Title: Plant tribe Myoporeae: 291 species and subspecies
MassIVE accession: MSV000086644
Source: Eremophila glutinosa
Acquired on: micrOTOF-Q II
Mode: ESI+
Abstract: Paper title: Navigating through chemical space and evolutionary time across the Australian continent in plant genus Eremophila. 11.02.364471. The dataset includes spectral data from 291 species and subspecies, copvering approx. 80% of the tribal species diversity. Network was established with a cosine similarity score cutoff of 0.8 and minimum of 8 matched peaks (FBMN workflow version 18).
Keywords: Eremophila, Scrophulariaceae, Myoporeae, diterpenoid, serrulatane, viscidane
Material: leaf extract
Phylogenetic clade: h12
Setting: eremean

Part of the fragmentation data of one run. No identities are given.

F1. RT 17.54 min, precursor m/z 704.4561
  149.059 = 54
  159.115 = 63
  187.113 = 66
  205.124 = 213
  243.137 = 79
  253.191 = 65
  271.206 = 192
  281.190 = 126
  299.199 = 808
  300.206 = 117
  317.208 = 999
  318.211 = 197
  335.221 = 914
  336.225 = 189

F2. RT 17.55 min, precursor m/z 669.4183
  149.060 = 132
  187.110 = 105
  205.121 = 370
  206.125 = 99
  253.192 = 97
  271.206 = 340
  272.208 = 92
  281.190 = 152
  299.200 = 999
  300.203 = 268
  317.211 = 862
  318.215 = 212
  335.219 = 430
  336.227 = 91

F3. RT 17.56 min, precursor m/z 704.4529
  149.059 = 72
  159.118 = 56
  187.114 = 80
  205.125 = 166
  243.137 = 113
  259.165 = 55
  271.202 = 239
  281.192 = 100
  299.200 = 611
  300.210 = 129
  317.211 = 999
  318.213 = 234
  335.220 = 793
  336.224 = 184

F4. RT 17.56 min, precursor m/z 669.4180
  149.061 = 145
  159.115 = 103
  187.113 = 142
  205.121 = 422
  243.138 = 111
  253.194 = 99
  271.205 = 460
  281.189 = 197
  299.199 = 999
  300.205 = 242
  317.211 = 908
  318.212 = 204
  335.219 = 387
  336.221 = 80

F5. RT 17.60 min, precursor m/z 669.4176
  149.056 = 131
  187.114 = 108
  205.121 = 479
  243.137 = 146
  253.197 = 165
  261.149 = 89
  271.203 = 361
  272.208 = 98
  281.192 = 194
  299.200 = 999
  300.201 = 306
  317.209 = 919
  318.211 = 173
  335.219 = 339

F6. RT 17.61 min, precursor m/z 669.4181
  159.117 = 107
  187.114 = 93
  205.121 = 356
  243.142 = 78
  255.208 = 91
  261.149 = 85
  271.202 = 376
  281.192 = 140
  299.199 = 999
  300.202 = 298
  317.209 = 877
  318.213 = 241
  335.219 = 445
  336.218 = 99

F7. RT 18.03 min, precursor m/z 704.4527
  67.065 = 59
  149.056 = 56
  199.170 = 68
  205.124 = 169
  271.203 = 93
  299.202 = 535
  300.209 = 159
  317.208 = 727
  318.211 = 209
  335.220 = 999
  336.228 = 169
  337.232 = 61
  353.237 = 353
  354.244 = 122

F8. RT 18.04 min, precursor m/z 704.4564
  143.120 = 52
  205.120 = 162
  271.212 = 130
  281.170 = 56
  299.199 = 427
  300.203 = 91
  315.185 = 48
  317.209 = 740
  318.210 = 263
  335.220 = 999
  336.229 = 232
  336.356 = 54
  353.233 = 436
  354.233 = 94

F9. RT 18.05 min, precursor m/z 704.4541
  149.055 = 92
  205.125 = 171
  243.135 = 77
  271.203 = 126
  299.202 = 404
  300.210 = 143
  317.208 = 853
  318.214 = 183
  319.226 = 83
  335.219 = 999
  336.224 = 245
  337.227 = 118
  353.229 = 409
  354.238 = 216

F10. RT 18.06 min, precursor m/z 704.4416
  147.113 = 47
  177.129 = 65
  187.108 = 69
  205.118 = 114
  271.193 = 56
  281.198 = 58
  299.198 = 519
  300.203 = 83
  317.211 = 458
  318.212 = 125
  335.221 = 999
  336.227 = 217
  353.232 = 480
  354.232 = 89

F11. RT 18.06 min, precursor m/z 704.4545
  149.135 = 56
  205.121 = 74
  271.204 = 73
  297.186 = 64
  299.203 = 356
  300.201 = 80
  317.211 = 616
  318.212 = 222
  319.238 = 52
  333.191 = 77
  335.221 = 999
  336.224 = 297
  353.230 = 457
  354.244 = 51

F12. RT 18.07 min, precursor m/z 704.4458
  187.125 = 58
  205.126 = 83
  271.204 = 97
  281.187 = 99
  282.201 = 61
  299.198 = 341
  316.204 = 87
  317.210 = 345
  318.217 = 108
  335.221 = 999
  336.232 = 131
  336.287 = 70
  353.231 = 291
  354.281 = 64

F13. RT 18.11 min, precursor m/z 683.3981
  69.066 = 54
  187.114 = 58
  195.114 = 57
  205.122 = 247
  257.176 = 62
  269.188 = 197
  270.192 = 63
  279.178 = 55
  297.180 = 668
  298.187 = 126
  299.199 = 85
  315.193 = 999
  316.198 = 198
  333.215 = 89

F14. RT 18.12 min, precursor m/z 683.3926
  159.111 = 53
  187.109 = 161
  188.125 = 50
  205.119 = 228
  251.171 = 77
  253.191 = 89
  259.124 = 50
  269.190 = 159
  279.187 = 58
  297.187 = 598
  298.193 = 56
  315.192 = 999
  316.198 = 251
  333.207 = 85

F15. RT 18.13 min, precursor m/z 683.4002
  147.089 = 70
  187.112 = 131
  205.121 = 91
  241.131 = 81
  251.181 = 79
  253.203 = 91
  269.188 = 221
  270.182 = 71
  279.173 = 80
  297.187 = 569
  298.185 = 158
  315.195 = 999
  316.197 = 228
  333.211 = 179

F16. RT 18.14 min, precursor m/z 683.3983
  135.115 = 63
  175.111 = 66
  187.113 = 63
  195.161 = 69
  205.127 = 194
  241.117 = 64
  269.190 = 256
  279.174 = 74
  297.181 = 701
  298.190 = 181
  315.193 = 999
  316.196 = 192
  316.279 = 67
  334.203 = 64

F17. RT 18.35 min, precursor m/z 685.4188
  109.099 = 89
  205.123 = 295
  206.133 = 82
  244.140 = 82
  253.199 = 88
  271.210 = 265
  272.197 = 104
  281.188 = 97
  299.198 = 688
  300.204 = 322
  317.209 = 999
  318.213 = 247
  335.222 = 723
  336.229 = 155

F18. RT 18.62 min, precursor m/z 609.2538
  601.769 = 999

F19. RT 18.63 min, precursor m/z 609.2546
  67.053 = 899
  591.242 = 999
  592.488 = 832

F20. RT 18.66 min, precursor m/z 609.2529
  519.289 = 702
  520.296 = 702
  591.265 = 999

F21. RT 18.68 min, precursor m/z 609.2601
  448.219 = 20
  609.268 = 999

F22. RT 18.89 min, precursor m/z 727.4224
  147.078 = 95
  187.112 = 88
  205.118 = 216
  253.198 = 105
  269.189 = 129
  271.209 = 80
  297.185 = 620
  298.185 = 114
  299.195 = 299
  315.193 = 999
  316.199 = 300
  317.214 = 209
  333.195 = 207
  335.224 = 169

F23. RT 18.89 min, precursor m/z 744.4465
  187.112 = 64
  205.121 = 95
  269.190 = 154
  297.183 = 407
  298.195 = 127
  299.199 = 160
  315.195 = 999
  316.202 = 219
  317.205 = 172
  318.237 = 72
  333.203 = 235
  334.221 = 67
  335.224 = 201
  336.230 = 94

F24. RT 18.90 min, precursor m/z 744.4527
  187.131 = 54
  205.122 = 66
  251.174 = 67
  269.189 = 92
  279.164 = 86
  297.187 = 289
  299.200 = 75
  315.194 = 999
  316.197 = 261
  317.208 = 203
  333.209 = 101
  335.220 = 289
  335.290 = 68
  336.224 = 60

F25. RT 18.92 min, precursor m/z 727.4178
  147.076 = 79
  187.113 = 84
  205.123 = 190
  241.117 = 62
  251.179 = 63
  269.188 = 194
  297.185 = 618
  298.185 = 134
  299.200 = 210
  315.195 = 999
  316.202 = 238
  317.211 = 260
  333.198 = 151
  335.217 = 97

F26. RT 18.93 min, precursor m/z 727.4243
  149.062 = 88
  187.110 = 117
  205.121 = 179
  241.123 = 106
  269.186 = 205
  297.181 = 611
  298.186 = 255
  299.198 = 192
  315.195 = 999
  316.197 = 241
  316.266 = 78
  317.209 = 274
  333.201 = 192
  335.226 = 122

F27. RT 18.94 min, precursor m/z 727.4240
  205.127 = 109
  206.122 = 61
  251.191 = 72
  259.126 = 61
  269.184 = 106
  297.185 = 302
  298.194 = 99
  299.195 = 136
  315.193 = 999
  316.195 = 154
  317.208 = 255
  333.208 = 136
  334.218 = 56
  335.221 = 117

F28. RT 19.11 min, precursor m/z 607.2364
  547.208 = 999
  547.310 = 813
  547.414 = 728

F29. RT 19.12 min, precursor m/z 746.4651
  149.058 = 53
  187.108 = 87
  205.124 = 129
  243.152 = 47
  271.213 = 200
  281.183 = 73
  299.202 = 511
  300.213 = 82
  315.190 = 51
  317.210 = 999
  318.215 = 177
  333.198 = 81
  335.220 = 792
  336.230 = 223

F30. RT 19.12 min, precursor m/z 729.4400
  187.113 = 99
  205.122 = 280
  206.125 = 86
  243.136 = 120
  271.211 = 217
  272.211 = 83
  281.185 = 127
  299.202 = 653
  300.208 = 122
  317.211 = 999
  318.219 = 218
  335.221 = 775
  335.343 = 86
  336.228 = 260

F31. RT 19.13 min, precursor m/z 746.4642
  149.061 = 65
  187.106 = 59
  205.121 = 165
  259.168 = 90
  271.203 = 165
  281.190 = 114
  289.214 = 54
  299.198 = 618
  300.195 = 105
  317.210 = 999
  318.209 = 169
  335.221 = 849
  336.230 = 270
  337.225 = 47

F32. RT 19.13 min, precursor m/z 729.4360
  149.057 = 127
  159.114 = 96
  187.111 = 98
  205.118 = 300
  243.137 = 104
  253.198 = 106
  255.206 = 178
  271.204 = 267
  299.201 = 928
  300.200 = 240
  317.210 = 779
  318.214 = 245
  335.223 = 999
  336.220 = 246

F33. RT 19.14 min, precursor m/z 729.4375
  149.064 = 71
  187.111 = 88
  187.138 = 67
  205.123 = 242
  271.205 = 130
  281.192 = 57
  289.206 = 62
  299.199 = 591
  300.208 = 133
  317.210 = 999
  318.213 = 255
  335.219 = 729
  336.224 = 65
  336.290 = 70

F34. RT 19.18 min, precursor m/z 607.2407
  95.093 = 384
  191.113 = 418
  547.225 = 999
  548.227 = 491
  554.663 = 344
  579.247 = 970
  589.337 = 310

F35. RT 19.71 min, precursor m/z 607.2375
  497.283 = 33
  547.234 = 197
  548.252 = 44
  589.244 = 30
  607.246 = 999

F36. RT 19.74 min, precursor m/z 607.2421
  237.249 = 148
  547.237 = 999
  548.232 = 341
  560.033 = 150
  579.309 = 207

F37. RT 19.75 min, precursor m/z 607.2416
  519.236 = 418
  547.241 = 999
  548.232 = 865

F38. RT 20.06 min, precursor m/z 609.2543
  139.080 = 46
  253.072 = 48
  297.192 = 44
  607.248 = 132
  609.263 = 999

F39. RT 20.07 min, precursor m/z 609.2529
  248.777 = 176
  277.211 = 176
  315.194 = 248
  549.273 = 209
  591.266 = 385
  592.280 = 291
  607.249 = 999

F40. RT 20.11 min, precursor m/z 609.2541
  531.237 = 185
  532.219 = 185
  549.245 = 225
  550.249 = 238
  559.245 = 165
  577.242 = 241
  591.246 = 999
  591.356 = 278
  592.236 = 490
  607.277 = 562

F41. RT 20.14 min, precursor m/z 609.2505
  235.167 = 383
  560.225 = 421
  563.257 = 383
  591.256 = 999
  591.327 = 511
  592.265 = 541

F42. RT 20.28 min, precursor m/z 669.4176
  149.063 = 89
  187.118 = 86
  205.125 = 202
  241.121 = 72
  253.193 = 74
  269.189 = 286
  279.180 = 78
  297.183 = 615
  298.193 = 182
  301.217 = 142
  315.195 = 999
  316.196 = 222
  319.223 = 217
  333.197 = 103

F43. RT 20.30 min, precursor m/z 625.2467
  538.252 = 531
  538.341 = 294
  539.270 = 463
  565.251 = 782
  565.332 = 256
  566.245 = 999
  581.308 = 265
  598.938 = 261
  607.245 = 429
  608.254 = 415

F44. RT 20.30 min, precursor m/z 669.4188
  159.117 = 91
  187.111 = 183
  205.124 = 219
  241.122 = 90
  259.131 = 120
  269.190 = 304
  297.186 = 999
  298.186 = 223
  299.200 = 92
  301.213 = 169
  315.193 = 868
  316.195 = 255
  319.229 = 200
  333.219 = 130

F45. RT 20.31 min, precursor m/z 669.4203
  159.116 = 98
  187.111 = 102
  189.125 = 103
  205.119 = 291
  253.187 = 163
  269.190 = 310
  297.184 = 999
  298.188 = 212
  299.197 = 134
  301.216 = 118
  315.195 = 708
  316.198 = 162
  319.247 = 121
  333.201 = 104

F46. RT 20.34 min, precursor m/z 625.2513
  503.331 = 271
  521.256 = 572
  524.267 = 311
  538.259 = 999
  539.245 = 602
  565.235 = 668
  566.239 = 592
  581.231 = 331
  581.286 = 366
  582.265 = 607
  607.242 = 994
  608.245 = 909
  608.354 = 391
  609.247 = 286

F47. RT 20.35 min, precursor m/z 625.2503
  477.233 = 270
  493.251 = 247
  523.234 = 239
  538.241 = 999
  565.233 = 627
  566.229 = 441
  582.275 = 201
  607.247 = 536
  608.257 = 691
  608.350 = 277
  609.296 = 235
  610.262 = 194

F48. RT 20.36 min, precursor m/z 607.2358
  414.131 = 999
  476.197 = 924

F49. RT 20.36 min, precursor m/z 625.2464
  478.211 = 340
  521.252 = 507
  538.249 = 999
  565.236 = 861
  566.243 = 541
  567.267 = 402
  581.278 = 645
  582.321 = 402
  606.168 = 354
  607.273 = 340
  608.246 = 701
  608.367 = 569

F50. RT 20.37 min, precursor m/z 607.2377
  100.075 = 982
  547.216 = 999

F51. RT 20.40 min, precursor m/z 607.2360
  547.234 = 999
  590.258 = 333

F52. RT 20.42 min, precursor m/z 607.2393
  121.095 = 440
  547.224 = 999
  548.224 = 821
  579.228 = 432

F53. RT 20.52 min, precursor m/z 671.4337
  149.060 = 162
  159.116 = 215
  177.137 = 169
  205.123 = 527
  271.207 = 454
  281.192 = 239
  299.201 = 999
  300.202 = 291
  301.222 = 266
  317.208 = 918
  318.212 = 272
  319.231 = 350
  335.221 = 723
  336.237 = 187

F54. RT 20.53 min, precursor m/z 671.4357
  149.059 = 170
  205.124 = 277
  243.153 = 125
  257.153 = 87
  271.204 = 306
  272.208 = 122
  281.185 = 150
  299.196 = 999
  300.213 = 152
  301.210 = 269
  317.210 = 752
  318.213 = 179
  319.230 = 289
  335.220 = 365

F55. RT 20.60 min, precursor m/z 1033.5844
  149.071 = 66
  297.188 = 66
  299.199 = 203
  315.191 = 512
  316.196 = 75
  317.209 = 247
  317.256 = 102
  318.217 = 83
  333.207 = 386
  334.212 = 81
  335.221 = 999
  336.217 = 253
  649.406 = 70
  649.464 = 90

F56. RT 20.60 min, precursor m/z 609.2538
  221.231 = 249
  254.145 = 314
  504.290 = 426
  549.253 = 380
  591.250 = 999
  592.264 = 928
  592.348 = 279

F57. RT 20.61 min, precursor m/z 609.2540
  391.163 = 256
  495.240 = 131
  531.239 = 206
  559.229 = 136
  576.206 = 133
  591.257 = 999
  592.249 = 486
  607.287 = 211

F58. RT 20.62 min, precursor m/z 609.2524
  225.047 = 68
  366.143 = 69
  473.164 = 62
  485.314 = 77
  485.832 = 68
  516.012 = 59
  531.239 = 139
  549.249 = 68
  550.243 = 72
  559.238 = 62
  591.255 = 999
  592.266 = 394
  593.260 = 95

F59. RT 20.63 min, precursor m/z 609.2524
  470.022 = 50
  486.241 = 48
  531.240 = 149
  531.336 = 83
  549.263 = 103
  550.257 = 91
  559.256 = 48
  577.248 = 50
  591.257 = 999
  591.398 = 135
  591.642 = 52
  592.262 = 409
  593.222 = 97
  593.303 = 48

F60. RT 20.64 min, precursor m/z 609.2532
  531.239 = 110
  531.306 = 49
  549.239 = 66
  549.316 = 44
  550.239 = 64
  559.225 = 83
  560.257 = 48
  562.780 = 42
  591.254 = 999
  592.260 = 425
  593.256 = 56
  607.256 = 52
